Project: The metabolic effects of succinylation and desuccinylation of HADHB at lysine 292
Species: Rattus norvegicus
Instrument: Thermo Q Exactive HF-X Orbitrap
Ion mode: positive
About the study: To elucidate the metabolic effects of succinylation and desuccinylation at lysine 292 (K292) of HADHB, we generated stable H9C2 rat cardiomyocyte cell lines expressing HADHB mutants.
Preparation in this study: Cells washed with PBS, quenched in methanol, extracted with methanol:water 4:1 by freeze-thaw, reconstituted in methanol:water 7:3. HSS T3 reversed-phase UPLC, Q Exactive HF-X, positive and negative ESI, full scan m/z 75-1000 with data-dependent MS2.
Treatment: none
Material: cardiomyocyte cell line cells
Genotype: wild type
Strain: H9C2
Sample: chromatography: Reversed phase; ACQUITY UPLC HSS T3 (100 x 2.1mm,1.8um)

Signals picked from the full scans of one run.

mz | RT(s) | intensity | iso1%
210.0088 | 543 | 3.9e6 | -
129.1387 | 543 | 3.7e6 | -
139.4968 | 543 | 2.5e6 | -
252.9669 | 543 | 1.3e6 | -
89.0033 | 543 | 9.5e5 | -
99.0144 | 544 | 7.2e6 | -
105.5203 | 544 | 4.1e6 | -
119.5232 | 544 | 3.9e6 | -
329.9351 | 544 | 2.1e6 | -
119.0254 | 544 | 1.7e6 | -
137.9879 | 544 | 1.7e6 | -
357.9315 | 544 | 1.7e6 | -
90.0090 | 544 | 6.4e6 | -
181.9777 | 544 | 3.1e6 | -
125.5296 | 544 | 2.4e6 | -
881.8293 | 544 | 1.5e6 | -
684.1981 | 544 | 1.2e6 | -
107.5176 | 544 | 1.2e6 | -
154.0043 | 544 | 1.0e6 | -
294.9312 | 544 | 9.4e5 | -
440.0861 | 544 | 8.5e5 | -
146.0194 | 545 | 6.2e6 | -
110.0114 | 545 | 4.9e6 | -
110.0132 | 545 | 3.5e6 | -
114.5255 | 545 | 2.7e6 | -
121.0235 | 545 | 1.5e6 | -
750.5464 | 545 | 1.3e6 | -
111.5371 | 545 | 1.0e6 | -
153.0110 | 546 | 7.9e6 | -
88.5096 | 546 | 7.0e6 | -
187.0166 | 546 | 2.1e6 | -
202.0157 | 546 | 1.9e6 | -
155.0052 | 546 | 1.6e6 | -
141.0141 | 546 | 1.2e6 | -
151.5068 | 546 | 9.1e5 | -
172.9560 | 547 | 8.1e6 | -
370.9627 | 547 | 3.1e6 | -
150.0564 | 547 | 2.7e6 | -
332.9338 | 547 | 2.3e6 | -
208.0695 | 547 | 2.1e6 | -
